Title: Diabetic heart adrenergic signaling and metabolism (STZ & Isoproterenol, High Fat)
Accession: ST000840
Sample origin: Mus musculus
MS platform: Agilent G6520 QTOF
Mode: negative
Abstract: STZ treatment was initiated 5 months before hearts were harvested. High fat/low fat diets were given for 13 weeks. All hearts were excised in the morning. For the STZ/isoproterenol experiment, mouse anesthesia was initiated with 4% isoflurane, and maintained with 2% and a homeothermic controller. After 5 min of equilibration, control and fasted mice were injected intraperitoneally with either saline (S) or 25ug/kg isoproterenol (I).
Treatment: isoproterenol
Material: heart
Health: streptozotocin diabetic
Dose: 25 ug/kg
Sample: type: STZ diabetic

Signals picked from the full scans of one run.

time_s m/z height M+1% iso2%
847 466.899 8.7e2 - -
848 305.925 3.2e3 - -
848 259.918 2.5e3 - -
848 297.913 9.0e2 - -
849 289.953 1.3e3 - -
849 379.860 9.5e2 - -
850 321.899 2.4e3 - -
852 487.263 1.4e3 - -
853 292.811 1.3e3 - -
853 310.779 1.0e3 - -
854 895.561 8.7e2 - -
854 248.959 8.6e2 - -
855 441.113 2.0e3 - -
855 294.808 1.7e3 - -
855 443.116 1.0e3 - -
856 60.989 1.8e3 - -
856 238.848 1.7e3 - -
856 180.941 8.3e2 - -
857 160.052 1.9e3 - -
857 156.904 1.4e3 - -
857 110.891 1.4e3 - -
857 278.835 1.2e3 - -
858 419.045 1.4e3 - -
858 260.865 9.7e2 - -
859 138.932 4.8e3 - -
859 296.805 9.3e2 - -
860 358.783 1.2e3 - -
860 446.215 8.3e2 - -
862 487.080 3.3e3 - -
862 525.036 2.3e3 - -
863 108.894 1.8e3 - -
863 523.054 1.7e3 - -
863 738.000 9.3e2 - -
864 256.220 1.2e3 - -
864 222.874 1.2e3 - -
864 443.113 1.1e3 - -
864 764.483 9.6e2 - -
864 342.809 8.8e2 - -
864 230.833 8.7e2 - -
865 577.987 3.7e3 24 -
865 562.012 1.8e3 - -
865 489.252 1.3e3 - -
865 503.255 9.5e2 49 47
865 693.947 9.0e2 - -
865 736.005 8.9e2 - -
866 276.839 2.0e3 - -
866 662.077 1.7e3 39 -
866 310.779 9.9e2 - -
866 461.254 9.7e2 - -
867 260.868 1.1e3 - -
868 154.906 3.8e3 - -
868 292.813 1.3e3 - -
871 253.038 1.3e3 - -
872 381.073 1.0e3 - -
873 156.908 1.2e3 - -
874 253.035 1.1e3 - -
874 256.223 9.8e2 - -
874 288.104 9.2e2 - -
876 204.902 2.7e3 - -
876 515.263 1.0e3 - -
876 249.014 8.4e2 - -
877 176.034 9.5e2 - -
878 282.237 8.9e2 - -
879 116.954 1.5e3 - -
879 156.903 1.3e3 - -
879 248.962 8.8e2 - -
880 461.257 1.1e3 - -
881 296.807 9.1e2 - -
882 72.964 1.3e3 - -
885 154.933 3.2e3 - -
885 210.989 1.1e3 - -
885 1009.970 8.5e2 - -
890 247.029 1.2e3 - -
891 325.014 1.1e3 - -
894 983.964 1.8e3 - -
896 245.073 4.4e3 - -
896 515.267 9.3e2 - -
896 147.057 8.4e2 - -
897 258.907 9.3e2 - -
898 399.012 2.0e3 - -
899 116.953 1.6e3 - -
899 442.114 8.5e2 - -
899 238.850 8.3e2 - -
901 156.903 1.2e3 - -
901 198.942 8.5e2 - -
902 274.040 9.5e2 - -
902 472.234 8.9e2 - -
903 154.926 3.4e3 - -
903 828.960 1.3e3 - -
903 261.001 1.1e3 - -
904 325.013 1.1e3 - -
908 501.242 8.8e2 - -
910 256.222 1.3e3 - -
912 449.271 9.8e2 - -
913 489.254 1.4e3 - -
914 154.932 3.4e3 - -
914 176.034 8.6e2 - -
915 134.886 1.4e3 - -
915 443.109 9.6e2 - -
916 249.019 9.9e2 - -
